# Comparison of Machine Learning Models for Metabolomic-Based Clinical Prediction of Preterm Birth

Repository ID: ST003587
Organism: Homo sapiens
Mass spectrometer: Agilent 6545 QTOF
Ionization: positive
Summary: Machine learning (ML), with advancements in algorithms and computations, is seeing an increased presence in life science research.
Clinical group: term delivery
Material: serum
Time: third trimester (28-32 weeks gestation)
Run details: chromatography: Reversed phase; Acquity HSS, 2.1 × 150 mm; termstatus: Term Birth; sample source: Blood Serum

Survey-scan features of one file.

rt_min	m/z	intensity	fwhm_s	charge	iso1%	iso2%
4.48	971.555	5.6e3	12	-	-	-
4.48	241.104	5.3e3	4	1	9	-
4.48	513.303	4.6e3	10	1	24	6
4.49	245.136	4.0e4	3	1	7	1
4.50	333.187	1.8e4	5	1	11	2
4.50	197.078	1.2e4	3	1	8	-
4.50	174.127	6.3e3	6	-	-	-
4.51	279.170	4.7e4	3	1	10	1
4.53	818.476	5.7e3	8	1	39	-
4.53	259.151	1.1e4	10	1	11	-
4.54	199.094	1.3e4	7	1	7	-
4.54	229.105	6.5e3	4	-	-	-
4.57	235.094	4.5e4	5	1	8	-
4.57	610.357	8.7e4	4	1	27	3
4.59	239.125	2.2e4	4	1	8	-
4.60	525.287	4.5e3	3	1	20	6
4.63	209.078	7.9e3	4	1	8	-
4.63	177.100	1.5e6	5	1	8	-
4.63	155.118	1.2e5	4	1	6	-
4.63	331.210	6.3e4	3	1	11	1
4.63	117.549	8.7e3	4	-	-	-
4.63	128.107	6.8e3	4	1	8	-
4.63	150.089	6.4e3	4	1	7	-
4.63	174.091	5.8e3	3	2	22	-
4.63	239.070	5.1e3	4	1	9	-
4.64	249.109	1.1e4	6	1	11	-
4.64	239.088	5.4e3	4	1	10	-
4.65	225.073	6.1e3	4	1	9	-
4.69	377.213	1.2e4	5	1	14	4
4.70	721.425	4.0e4	12	1	32	5
4.71	269.099	3.3e4	3	1	9	-
4.71	267.120	1.9e4	3	1	9	-
4.71	229.106	7.8e3	3	1	12	-
4.73	313.155	4.3e5	3	1	17	1
4.73	120.080	1.4e4	3	1	7	-
4.73	335.135	4.9e3	3	1	19	-
4.74	303.177	1.4e4	8	1	11	-
4.77	832.493	2.2e4	11	1	36	7
4.79	239.088	5.0e3	3	1	13	-
4.79	255.119	4.6e3	4	1	10	-
4.81	253.104	2.8e4	3	1	8	-
4.81	139.075	1.5e4	3	1	8	-
4.81	864.408	6.1e3	3	1	33	9
4.82	165.088	5.0e3	3	1	9	-
4.84	249.109	7.3e3	4	1	11	-
4.84	421.239	6.9e3	5	1	18	-
4.85	241.104	2.8e4	4	1	8	-
4.86	943.561	1.0e4	16	1	47	12
4.87	225.073	7.2e4	5	1	5	-
4.87	116.107	3.7e4	3	1	5	-
4.92	239.125	3.5e4	3	1	7	-
4.93	347.203	1.9e4	7	1	12	3
4.96	191.067	1.8e4	3	1	8	-
4.96	205.084	9.8e3	4	-	-	-
5.01	271.114	5.6e3	4	1	12	-
5.05	193.084	4.0e4	4	1	5	-
5.05	235.094	7.5e3	4	1	10	-
5.06	205.083	1.7e4	3	1	7	-
5.08	271.151	6.6e3	5	1	12	-
5.09	391.229	1.8e4	7	1	12	2
5.09	241.104	1.7e4	3	1	7	-
5.09	221.114	4.9e3	4	1	13	-
5.10	128.107	3.6e4	6	1	6	-
5.11	273.167	1.4e5	5	1	8	1
5.13	207.062	6.5e3	3	1	13	-
5.18	269.099	5.7e3	3	1	12	-
5.21	142.123	3.9e4	3	1	6	-
5.21	251.125	1.4e4	8	1	9	-
5.22	435.255	1.2e4	7	1	14	3
5.23	271.114	3.6e4	3	1	7	1
5.23	207.098	4.8e3	3	1	12	-
5.24	317.192	6.0e3	9	1	13	-
5.25	239.089	3.0e4	3	1	8	-
5.26	229.141	3.6e5	9	1	8	1
5.26	709.775	9.8e3	3	2	65	-
5.26	698.785	8.0e3	3	2	68	-
5.26	717.758	8.0e3	3	2	60	-
5.26	720.766	7.3e3	3	2	67	-
5.29	297.130	1.5e4	3	1	10	-
5.29	321.130	4.6e3	7	1	13	-
5.32	261.109	1.6e4	3	1	9	-
5.33	479.281	7.5e3	6	1	18	-
5.37	325.125	8.5e3	3	1	11	-
5.37	227.125	4.9e3	5	1	11	-
5.38	361.218	1.2e4	9	-	-	-
5.39	218.211	8.9e3	3	1	11	-
5.41	285.130	2.6e4	3	1	9	-
5.41	111.080	1.4e4	9	-	-	-
5.43	638.723	9.4e3	3	2	59	-
5.43	619.750	9.0e3	3	2	59	-
5.45	523.307	4.5e3	7	-	-	-
5.46	185.115	3.2e5	4	1	6	-
5.49	193.084	5.7e4	12	-	-	-
5.49	191.067	8.8e3	3	1	10	-
5.50	405.245	1.6e4	8	-	-	-
5.51	313.162	7.9e4	3	1	9	1
5.51	273.169	5.0e3	3	1	12	-
5.52	211.094	5.6e3	3	1	9	-
5.52	134.546	5.5e3	4	-	-	-
5.52	233.075	4.8e3	3	1	8	-
5.52	227.059	4.7e3	3	1	9	-
5.54	255.120	1.6e5	4	1	7	-
5.58	269.135	1.6e4	3	1	10	-
5.58	241.104	4.7e3	3	1	9	-
5.59	160.991	6.5e3	3	1	6	-
5.59	257.135	3.2e4	5	1	7	-
5.59	241.068	5.1e3	3	1	7	-
5.61	249.109	6.9e3	5	1	11	-
5.63	449.271	1.4e4	7	1	16	3
5.63	221.078	7.5e3	3	1	9	-
5.64	173.117	5.1e3	3	1	9	-
5.64	195.099	5.2e4	3	1	6	-
5.68	251.138	1.7e4	3	1	9	-
5.69	128.107	7.3e3	3	1	7	-
5.72	493.297	1.1e4	7	-	-	-
5.72	179.104	6.4e3	5	1	9	-
5.72	229.141	6.0e4	3	1	6	1
5.74	333.143	1.4e4	3	1	15	2
5.77	285.167	3.9e4	3	1	10	1
5.79	205.060	4.6e4	3	1	4	1
5.79	210.112	5.5e3	3	1	12	-
5.79	331.208	1.6e4	6	1	10	2
5.81	537.323	7.4e3	7	-	-	-
5.82	249.109	6.0e3	4	1	11	-
5.85	135.554	1.3e4	5	-	-	-
5.85	131.001	7.4e3	5	-	-	-
5.85	210.102	5.5e4	3	2	16	-
5.85	213.110	2.9e4	3	1	6	-
5.85	305.161	2.7e4	2	2	26	-
5.85	275.079	1.7e4	4	1	7	-
5.85	173.117	1.1e4	3	1	9	-
5.85	465.199	1.0e4	2	1	15	-
5.89	239.125	7.4e3	6	-	-	-
5.89	375.234	5.0e3	8	1	17	-
5.89	241.104	5.3e3	4	1	10	-
5.89	581.349	5.1e3	7	1	23	-
5.91	130.123	1.1e5	3	1	5	-
5.92	193.131	7.0e4	3	1	6	1
5.92	171.149	1.0e5	3	1	7	-
5.93	355.125	4.5e3	3	1	16	-
5.95	199.130	2.9e4	3	1	6	-
5.96	233.078	4.5e4	3	1	7	-
5.96	419.260	8.9e3	9	1	17	3
6.00	333.143	1.0e4	3	1	13	3
6.06	203.104	1.7e4	3	1	9	-
6.07	213.110	2.0e4	3	1	7	-
6.07	463.286	1.0e4	9	-	-	-
6.08	199.131	2.1e5	4	1	5	-
6.09	309.130	1.5e4	3	1	11	-
6.09	269.136	2.6e5	4	1	9	1
6.10	229.143	2.0e4	3	1	8	-
6.12	239.088	1.1e4	3	1	10	-
6.13	507.312	1.0e4	8	1	17	-
6.17	213.110	3.3e4	4	1	6	-
6.20	551.338	9.4e3	8	1	18	-
6.20	303.119	5.1e3	3	1	13	-
6.27	595.365	6.5e3	8	1	23	5
6.29	197.078	1.4e4	4	1	7	-
6.29	144.138	1.7e4	3	1	7	-
6.31	639.391	4.7e3	8	1	24	-
6.32	267.120	9.2e3	4	1	9	-
6.33	255.120	6.2e3	3	1	11	-
6.43	252.122	7.9e3	3	-	-	-
6.44	337.161	1.3e4	3	1	12	-
6.44	191.104	7.9e3	13	1	9	-
6.45	180.102	4.4e4	3	1	7	-
6.45	134.097	5.2e3	3	1	9	-
6.45	293.135	6.8e3	4	1	11	-
6.58	521.328	5.3e3	9	1	20	-
6.59	194.118	1.4e5	3	1	8	-
6.59	148.112	1.1e4	3	1	9	-
6.59	227.104	5.8e3	3	1	14	-
6.61	295.151	1.4e4	3	1	10	-
6.61	224.128	8.9e3	3	1	13	-
6.62	233.115	6.1e3	5	1	12	-
6.63	283.151	1.0e5	3	1	8	-
6.63	255.156	6.4e3	5	1	13	-
6.63	565.354	6.4e3	8	1	22	-
6.66	609.380	6.2e3	8	1	26	5
6.70	327.177	6.6e3	11	1	15	-
6.72	119.085	1.6e4	3	1	7	-
6.72	653.406	4.8e3	8	1	30	-
6.78	297.130	4.8e3	4	1	14	-
6.80	144.138	1.7e4	3	1	5	-
6.84	269.135	2.7e4	3	1	10	1
6.86	311.182	9.6e4	3	1	12	1
6.92	235.131	6.6e4	6	1	8	-
6.93	225.110	6.3e4	4	1	6	1
6.93	247.091	2.8e4	3	1	7	-
6.93	449.211	1.3e4	2	1	14	3
6.93	141.554	1.3e4	4	-	-	-
6.93	185.117	1.2e4	3	1	10	-
6.93	237.145	9.3e3	5	1	11	-
6.93	241.074	8.2e3	3	1	9	-
6.93	222.101	6.1e3	3	2	19	-
6.95	266.172	1.7e4	3	1	9	-
6.96	213.146	5.7e3	4	1	11	-
6.97	163.038	6.4e3	4	1	10	-
6.97	217.047	4.6e3	4	1	12	-
6.98	299.109	1.5e4	3	1	9	-
7.11	213.146	8.9e4	4	1	6	1
7.11	279.156	1.1e4	4	1	13	-
7.14	263.124	6.7e3	3	1	11	-
7.19	275.185	1.0e5	3	1	9	1
7.19	297.167	2.0e6	4	1	16	2
7.19	257.175	1.3e5	3	1	9	1
7.19	593.326	4.3e4	2	1	20	3
7.19	571.344	4.0e4	3	1	21	3
7.19	319.149	2.6e4	3	1	9	-
7.19	177.583	2.0e4	4	2	16	-
7.19	587.309	1.1e4	2	1	24	4
7.19	294.158	1.0e4	3	2	25	-
7.19	313.133	8.3e3	4	1	12	-
7.19	157.070	7.8e3	4	2	16	-
7.23	121.051	2.8e4	18	-	-	-
7.25	266.145	5.1e3	4	2	29	-
7.25	339.176	5.0e3	4	1	15	-
7.27	201.149	2.1e4	3	1	9	-
7.27	303.110	7.5e3	4	1	11	-
7.27	347.208	6.3e3	2	2	32	-
7.27	238.132	1.8e4	3	2	22	-
7.27	149.570	9.4e3	4	-	-	-
7.27	219.159	5.5e3	4	1	12	-
7.28	345.224	6.1e3	7	1	15	-
7.30	499.250	7.0e3	3	1	18	-
7.32	389.249	7.0e3	9	-	-	-
7.32	433.275	5.2e3	10	-	-	-
7.35	207.136	2.5e4	3	1	9	-
7.35	351.177	1.2e4	3	1	15	-
7.35	213.146	5.7e3	3	1	12	-
7.36	261.110	1.4e5	4	1	8	1
7.37	395.204	1.7e5	4	1	15	2
7.38	355.143	4.5e3	2	1	17	-
7.39	274.274	1.3e4	3	1	14	-
7.40	227.126	6.4e4	3	1	7	1
7.40	332.182	4.7e3	3	1	17	-
7.41	309.127	4.6e3	6	1	12	-
7.44	238.133	1.8e5	4	2	20	-
7.44	521.263	6.2e4	4	1	16	3
7.44	303.111	3.5e4	6	1	9	2
7.44	201.149	3.0e4	4	1	9	1
7.44	219.159	1.1e4	4	1	10	-
7.44	246.118	6.2e3	4	2	22	-
7.44	347.208	2.8e5	3	2	33	-
7.44	241.141	6.2e4	5	1	8	1
7.44	490.221	2.8e4	4	1	21	3
7.44	538.252	2.3e4	4	1	15	3
7.44	320.101	1.4e4	4	1	9	-
7.44	459.291	5.2e3	4	1	19	-
7.44	461.267	4.5e3	4	-	-	-
7.45	127.112	5.7e3	7	-	-	-
7.47	149.570	2.2e4	9	-	-	-
7.47	131.001	5.6e3	9	-	-	-
7.51	237.145	1.1e4	3	-	-	-
7.53	283.151	1.0e5	3	1	9	1
7.55	337.161	4.5e3	4	1	14	-
7.57	407.203	1.6e4	4	1	15	-
7.60	158.153	4.6e3	3	1	10	-
7.61	214.120	1.7e4	3	1	11	-
7.61	192.138	1.5e4	3	1	10	-
7.70	355.208	7.5e4	6	1	11	1
7.72	250.177	3.8e4	8	1	9	1
7.72	285.256	5.3e3	3	1	18	-
7.73	279.156	4.9e3	4	1	15	-
7.75	311.182	5.7e4	3	1	10	2
7.76	451.229	6.2e3	3	1	19	-
7.76	304.283	4.8e3	3	1	18	-
7.77	351.177	6.8e3	4	1	16	-
7.80	483.255	7.6e3	10	1	20	-
7.80	255.167	4.8e3	4	1	13	-
7.86	158.154	2.1e4	4	1	8	-
7.86	230.247	1.1e4	4	1	13	-
7.87	228.269	3.7e4	6	1	11	-
7.91	491.314	5.9e3	11	-	-	-
7.92	403.265	8.7e3	10	1	16	3
7.92	207.136	5.4e3	3	1	12	-
7.92	535.339	4.7e3	10	-	-	-
7.94	447.290	8.0e3	10	1	17	3
7.96	149.514	1.9e4	4	-	-	-
7.96	170.027	1.6e4	4	2	16	-
7.96	241.029	1.6e4	4	1	9	4
7.96	258.534	5.5e3	3	2	32	-
7.96	238.020	4.7e3	3	2	26	-
7.98	224.074	3.8e4	3	1	7	3
7.98	303.156	2.1e4	4	1	11	-
7.99	407.203	1.6e5	3	1	16	2
8.02	271.187	1.3e4	5	1	13	-
8.02	277.140	4.6e3	7	1	14	-
8.08	297.166	1.4e4	3	1	12	-
8.12	178.123	5.0e3	4	1	13	-
8.13	407.203	8.5e4	3	1	15	2
8.13	425.213	4.8e3	3	1	18	-
8.14	255.156	9.4e3	4	1	10	-
8.22	263.161	1.2e4	4	1	11	-
8.25	220.133	2.6e5	4	1	10	1
8.26	174.128	6.0e4	4	1	8	-
8.27	409.162	9.7e4	4	1	16	2
8.29	405.187	1.1e4	3	1	14	-
8.31	325.198	5.3e4	3	1	11	1
8.34	172.170	4.0e4	3	1	7	-
8.37	254.120	4.5e3	3	1	15	-
8.38	311.146	1.2e4	4	1	12	3
8.39	391.209	1.7e5	3	1	15	2
8.39	263.161	1.0e4	3	1	13	-
8.39	369.226	4.8e3	3	1	18	-
8.41	367.171	8.0e3	3	1	13	-
8.42	223.096	1.6e4	4	1	11	3
8.42	467.166	5.9e3	4	1	22	-
8.43	245.079	3.5e5	5	1	10	1
8.43	149.023	6.5e4	4	1	5	-
8.43	177.055	2.3e4	4	1	8	-
8.43	151.539	8.5e3	4	2	17	-
8.44	549.359	6.3e3	11	1	23	-
8.47	437.192	7.2e3	3	1	21	-
8.48	505.333	8.0e3	10	1	19	-
8.49	439.228	5.9e3	4	1	18	-
8.53	363.176	5.9e3	4	1	19	-
8.54	461.307	9.3e3	9	-	-	-
8.54	369.226	5.2e3	4	1	17	-
8.55	409.218	2.6e4	3	1	14	3
8.55	222.149	2.2e5	4	1	10	1
8.55	176.143	1.1e4	4	1	14	-
8.56	158.962	4.6e3	131	-	-	-
8.60	437.193	6.6e4	3	1	18	2
8.60	417.281	9.1e3	9	1	18	-
8.62	339.176	5.9e3	8	-	-	-
8.63	333.166	2.2e4	3	1	13	-
8.63	347.181	5.9e3	3	1	17	-
8.66	273.145	6.1e3	3	1	16	-
8.69	277.176	1.1e4	5	1	13	-
8.70	289.200	1.4e4	3	1	11	-
8.71	311.183	4.1e5	4	1	14	1
8.72	383.240	1.4e5	4	1	14	1
8.77	309.159	5.1e3	4	1	20	-
8.81	391.209	2.7e5	4	1	17	2
8.84	453.244	4.5e3	3	1	19	-
8.86	409.174	1.3e5	4	1	14	1
8.86	387.192	1.2e4	3	1	14	3
8.87	194.117	8.9e3	4	1	12	-
8.88	651.427	6.1e3	11	-	-	-
8.92	325.161	7.3e3	3	1	12	-
8.93	316.187	9.2e3	3	1	14	5
8.94	411.204	4.5e3	3	1	20	-
8.96	331.150	5.2e3	3	1	13	-
8.96	323.146	1.3e4	8	1	12	-
8.96	607.401	7.8e3	10	1	26	5
8.97	425.213	2.4e4	3	1	16	3
8.97	497.271	6.7e3	4	1	21	5
9.00	415.211	6.1e4	3	1	17	2
9.00	432.237	3.7e4	3	1	18	3
9.01	437.193	6.4e5	5	1	24	3
9.01	851.397	4.4e4	3	1	43	8
9.01	453.166	1.2e4	5	1	19	6
9.01	460.268	2.4e4	4	1	18	3
9.02	468.307	1.2e4	4	1	18	3
9.04	805.412	1.1e4	3	1	39	12
9.04	563.375	1.0e4	10	1	23	-
9.05	391.208	7.9e4	4	1	13	-
9.07	176.143	4.5e3	4	-	-	-
9.08	270.148	4.7e4	3	1	13	1
9.12	236.165	1.3e5	6	1	10	1
9.12	190.159	4.7e3	6	-	-	-
9.13	454.281	4.7e3	12	2	44	-
9.13	519.348	1.2e4	9	1	20	-
9.14	323.146	1.0e4	4	1	14	-
9.17	518.322	7.2e3	4	-	-	-
9.17	432.268	5.5e3	13	2	44	-
9.18	411.198	4.5e3	10	1	17	-
9.20	475.323	1.1e4	8	1	19	4
9.22	517.172	8.3e4	3	1	14	2
9.22	242.116	5.4e3	3	2	25	-
9.23	467.261	6.6e4	3	1	16	2
9.23	337.234	1.8e4	4	1	14	2
9.23	445.278	6.6e3	3	1	24	-
9.23	437.192	3.7e4	4	-	-	-
9.24	410.255	5.7e3	11	1	12	-
9.27	439.228	5.2e3	3	1	18	7
9.29	249.182	6.9e4	4	1	9	1
9.29	315.155	8.4e3	4	1	12	-
9.30	388.242	4.7e3	12	-	-	-
9.31	335.182	6.4e4	4	1	11	1
9.32	325.197	5.4e3	4	-	-	-
9.35	494.323	3.1e4	4	1	17	3
9.35	431.296	7.2e3	6	1	22	-
9.35	266.639	5.3e3	4	2	23	-
9.35	516.304	8.3e3	4	1	20	-
9.36	709.469	7.7e3	11	-	-	-
9.38	331.150	1.5e4	4	1	11	2
9.39	437.193	8.2e4	4	1	18	2
9.40	253.141	1.1e4	4	1	10	-
9.43	527.328	5.0e3	12	1	19	-
9.44	303.156	2.8e4	5	1	11	1
9.46	665.443	1.1e4	10	1	29	5
9.48	505.315	7.9e3	12	-	-	-
9.50	483.302	8.2e3	13	2	48	-
9.54	520.339	8.0e4	4	1	20	2
9.54	279.646	9.4e3	4	2	30	-
9.55	542.321	3.0e4	3	1	19	-
9.56	621.417	1.2e4	10	1	25	-
9.59	544.338	1.0e4	4	1	22	4
